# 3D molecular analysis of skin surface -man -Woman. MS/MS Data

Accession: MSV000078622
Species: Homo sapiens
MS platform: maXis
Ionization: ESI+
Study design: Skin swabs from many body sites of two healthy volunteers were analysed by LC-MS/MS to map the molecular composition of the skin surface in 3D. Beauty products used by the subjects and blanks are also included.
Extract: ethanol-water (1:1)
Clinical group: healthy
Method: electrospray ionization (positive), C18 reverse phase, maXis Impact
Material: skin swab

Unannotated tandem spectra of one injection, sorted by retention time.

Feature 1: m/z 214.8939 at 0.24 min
125.983 999
129.979 676
152.177 481
199.006 460
182.106 446
203.997 424
190.011 410
173.047 395
197.016 395
200.049 388

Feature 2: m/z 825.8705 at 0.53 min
210.921 999
518.131 999
503.923 958
414.080 897
476.903 897
581.967 877
229.913 774
693.940 714
335.904 693
337.895 693

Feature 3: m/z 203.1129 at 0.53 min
188.072 999
160.077 608
143.072 478
144.078 469
127.054 452
159.092 434
145.946 426
189.073 408
185.088 391
177.067 374

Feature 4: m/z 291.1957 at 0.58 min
160.132 999
273.215 505
142.121 353
116.110 331
161.137 282
211.163 282
141.901 250
161.060 239
262.152 228
289.219 228

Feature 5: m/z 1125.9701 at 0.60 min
922.018 999
205.096 701
188.071 564
209.122 342
170.066 320
923.019 266
924.023 226
543.776 213
143.072 209
203.051 200

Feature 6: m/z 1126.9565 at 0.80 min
188.073 999
205.097 992
922.014 520
209.076 459
911.554 459
856.294 390
1005.925 376
170.056 363
189.074 342
307.771 329

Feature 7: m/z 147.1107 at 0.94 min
110.978 999
128.953 911
127.048 736
131.009 648
130.053 596
118.063 578
112.009 491

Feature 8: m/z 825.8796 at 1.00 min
574.949 999
639.844 835
797.442 802
597.887 672
602.948 672
731.886 672
485.950 639
399.961 622
433.135 606
738.943 590

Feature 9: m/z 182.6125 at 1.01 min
141.960 999
163.082 470
165.103 428
123.039 378
139.986 353
163.024 336
97.945 327
102.936 311
144.989 311
97.973 294

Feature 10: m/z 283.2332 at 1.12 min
265.220 999
201.184 981
169.002 926
163.146 872
266.258 854
187.165 763
178.115 745
213.185 726
125.094 690
107.087 672

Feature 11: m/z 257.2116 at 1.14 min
195.118 999
215.198 999
111.079 928
204.118 910
202.130 839
183.089 821
145.016 785
151.938 767
255.223 750
219.214 714

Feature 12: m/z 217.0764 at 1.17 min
200.978 999
190.043 968
165.045 738
215.092 738
187.114 692
128.985 630
147.000 523
120.144 92

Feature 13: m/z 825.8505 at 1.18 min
823.028 999
613.880 979
822.040 899
534.067 839
461.380 799
704.558 780
624.913 720
280.189 679
669.799 679
452.945 659

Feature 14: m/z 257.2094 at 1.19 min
113.097 999
125.953 708
183.087 708
238.232 708
153.093 670
205.092 670
103.080 632
153.125 607
121.103 582
183.917 582

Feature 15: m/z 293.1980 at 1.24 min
160.133 999
251.198 213
76.104 201
142.128 201
161.138 194
233.089 186
156.186 178
230.889 174
233.022 174
235.984 174

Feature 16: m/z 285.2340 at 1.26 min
149.134 999
194.015 954
120.014 878
229.217 803
159.136 772
163.143 727
233.226 727
225.109 711
131.018 696
219.856 681

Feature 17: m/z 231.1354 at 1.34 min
231.132 999
164.976 916
174.988 866
116.069 816
187.961 766
218.858 749
132.098 716
199.098 716
214.987 716
229.158 716

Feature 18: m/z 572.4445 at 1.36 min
526.510 999
417.293 452
504.411 382
570.887 374
288.053 356
494.894 356
171.903 348
413.283 348
516.038 321
437.031 313

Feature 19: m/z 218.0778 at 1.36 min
191.105 999
216.062 929
216.091 824
162.917 807
179.107 649
141.085 579
192.989 526

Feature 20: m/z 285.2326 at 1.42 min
173.155 999
135.125 982
110.109 916
149.135 899
195.179 899
239.153 882
166.985 816
243.238 766
103.036 749
215.195 733

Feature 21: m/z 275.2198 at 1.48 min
257.245 999
273.153 522
214.978 414
258.956 387
131.001 378
222.149 369
255.172 360
236.000 342
208.085 216
172.084 54

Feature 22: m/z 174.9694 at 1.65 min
173.082 999
128.954 843
150.018 565
117.946 450
120.036 426
146.980 418
149.011 401
126.128 377
130.123 360
158.005 352

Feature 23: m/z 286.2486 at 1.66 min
195.128 999
193.995 876
239.165 859
225.121 841
162.032 806
173.152 806
144.939 789
224.098 736
141.160 683
165.088 683

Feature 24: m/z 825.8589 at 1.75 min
639.038 999
628.968 782
726.668 766
487.194 682
678.975 650
822.005 550
401.113 533
630.876 533
745.213 516
787.154 500

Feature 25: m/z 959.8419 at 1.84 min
669.862 999
728.451 927
861.952 908
321.936 890
802.801 890
896.886 890
432.148 817
436.506 745
843.985 727
512.991 690

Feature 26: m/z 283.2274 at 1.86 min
121.105 999
193.041 815
164.980 784
187.169 707
219.220 707
139.038 676
225.109 661
177.158 615
223.093 615
193.993 599

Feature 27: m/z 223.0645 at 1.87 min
180.016 999
141.973 966
193.071 884
174.994 770
174.932 753
97.968 737
179.061 721
141.957 688
195.120 671
182.983 655

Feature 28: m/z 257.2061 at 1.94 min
194.024 999
166.980 948
103.079 879
139.111 775
255.214 775
92.058 724
181.051 724
161.149 706
239.150 706
125.905 689

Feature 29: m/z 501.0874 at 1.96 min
441.290 999
181.094 584
362.104 457
100.991 381
396.022 381
323.223 372
281.944 347
443.301 339
223.094 322
261.044 279

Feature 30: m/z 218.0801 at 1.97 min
144.080 999
123.081 560
131.003 560
183.110 560
202.111 560
118.996 549
178.894 527
188.070 527
116.061 483
181.091 483

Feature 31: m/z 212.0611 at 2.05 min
174.039 999
139.114 890
197.115 828
193.058 780
143.980 749
188.778 703
163.037 687
167.086 687
195.123 687
132.980 671

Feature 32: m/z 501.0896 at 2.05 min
359.241 999
375.073 880
409.028 701
305.276 686
116.144 626
220.011 581
443.280 581
410.998 567
310.159 552
279.015 537

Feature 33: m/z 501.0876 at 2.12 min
442.309 999
441.291 825
337.865 810
323.220 797
445.113 767
137.060 681
181.080 681
208.933 681
228.087 681
403.226 666

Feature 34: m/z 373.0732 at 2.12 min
231.008 999
225.128 903
210.091 865
331.047 845
177.005 826
287.011 787
185.875 749
373.072 269
125.974 115
135.111 115

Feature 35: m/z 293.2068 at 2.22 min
160.133 999
161.135 443
273.215 337
137.035 263
163.973 232
200.133 210
117.051 206
124.110 206
202.994 206
168.914 193

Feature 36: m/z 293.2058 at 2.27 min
160.135 999
273.208 329
108.902 260
127.893 252
112.108 218
161.137 196
201.955 196
172.912 192
229.869 192
265.707 192

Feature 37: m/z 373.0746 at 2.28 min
244.141 999
256.977 828
251.950 776
151.036 618
371.117 605
371.201 578
124.041 565
173.022 552
187.067 539
188.955 526

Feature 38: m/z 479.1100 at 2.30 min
227.090 999
281.101 774
185.081 741
209.082 513
263.090 333
317.125 271
311.106 268
299.110 264
134.056 225
459.234 202

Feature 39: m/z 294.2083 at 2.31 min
160.133 999
142.121 865
292.099 372
193.049 329
267.044 317
283.117 305
117.111 292
161.137 286
292.163 280
162.146 256

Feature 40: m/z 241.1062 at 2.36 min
239.122 999
196.016 535
196.983 490
189.092 482
200.958 482
143.000 455
181.048 410
175.024 392
149.015 357
133.090 330

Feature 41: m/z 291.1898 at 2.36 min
160.133 999
273.217 881
179.072 307
291.188 302
158.117 292
273.001 256
135.041 251
230.905 251
275.182 246
177.025 225

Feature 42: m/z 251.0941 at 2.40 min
115.970 999
103.038 957
249.153 957
187.988 936
101.950 874
199.044 874
75.032 832
249.071 832
239.004 812
97.027 770

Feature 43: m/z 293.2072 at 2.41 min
160.132 999
273.218 586
161.135 283
274.219 273
161.028 268
139.039 253
275.119 229
123.043 219
247.147 219
161.063 204

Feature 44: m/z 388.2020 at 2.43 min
207.138 999
189.031 401
105.069 367
332.051 353
158.019 320
246.962 320
260.291 313
345.191 313
376.158 299
170.084 292

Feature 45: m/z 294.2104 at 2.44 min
160.133 999
196.032 470
185.042 351
230.992 331
195.108 311
124.051 304
161.136 298
142.125 291
204.925 291
207.133 285

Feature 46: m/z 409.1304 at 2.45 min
409.134 999
299.193 856
141.839 813
279.118 727
223.098 713
249.071 713
320.857 699
336.274 685
305.952 613
226.065 599

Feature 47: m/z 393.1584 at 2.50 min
150.991 999
101.070 892
298.814 892
229.126 803
323.224 803
331.326 803
249.105 785
391.286 767
364.028 714
225.040 696

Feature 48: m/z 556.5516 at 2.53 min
543.494 999
347.149 887
188.085 730
424.725 674
197.080 617
553.930 617
377.153 606
545.473 573
279.102 550
554.591 528

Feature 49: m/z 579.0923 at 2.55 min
537.546 999
181.055 981
305.068 946
302.817 894
381.194 859
511.249 841
272.211 824
447.159 824
303.367 806
483.164 789

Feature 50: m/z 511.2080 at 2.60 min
472.245 999
313.888 961
454.022 942
315.123 848
346.052 829
509.326 829
410.913 772
283.145 754
399.138 716
426.136 716

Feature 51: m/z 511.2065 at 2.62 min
489.473 999
103.056 803
133.050 749
435.128 749
251.080 713
369.044 696
446.667 696
254.034 678
482.076 678
211.004 660

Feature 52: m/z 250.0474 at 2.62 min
196.003 999
242.067 999
191.107 942
232.084 942
140.984 905
169.119 905
210.993 905
221.031 811
232.032 791
150.068 773

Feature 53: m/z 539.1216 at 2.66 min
498.987 999
480.482 920
259.097 888
494.570 888
498.498 888
407.162 857
239.871 825
395.104 825
232.129 809
402.470 809

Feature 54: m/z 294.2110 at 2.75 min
160.133 999
142.122 356
150.133 264
276.197 254
124.112 245
260.893 245
275.222 240
186.111 227
235.052 227
105.900 222

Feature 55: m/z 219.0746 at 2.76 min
131.049 999
212.985 905
79.895 890
131.001 859
183.100 811
157.067 780
217.110 780
115.067 749
176.970 718
128.064 687

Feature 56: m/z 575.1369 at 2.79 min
526.512 999
394.068 597
245.091 586
239.095 574
199.146 563
299.026 540
460.215 528
168.039 505
295.134 505
417.151 505

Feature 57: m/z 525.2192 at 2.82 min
219.100 999
320.233 476
181.052 443
181.988 443
196.098 443
204.029 419
386.101 411
523.264 411
189.091 387
484.149 379

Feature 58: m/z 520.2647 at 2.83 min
503.303 999
504.305 431
503.332 405
227.113 398
265.099 359
127.995 353
241.124 353
352.179 353
480.989 340
310.188 333

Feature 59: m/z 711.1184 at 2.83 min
662.955 999
327.077 914
583.027 914
181.058 897
167.071 881
536.053 863
134.999 812
228.043 812
409.133 812
654.550 762

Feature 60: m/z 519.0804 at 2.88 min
498.482 999
402.137 821
327.139 524
216.868 495
164.929 465
432.117 465
219.101 445
443.683 435
390.158 425
249.124 415
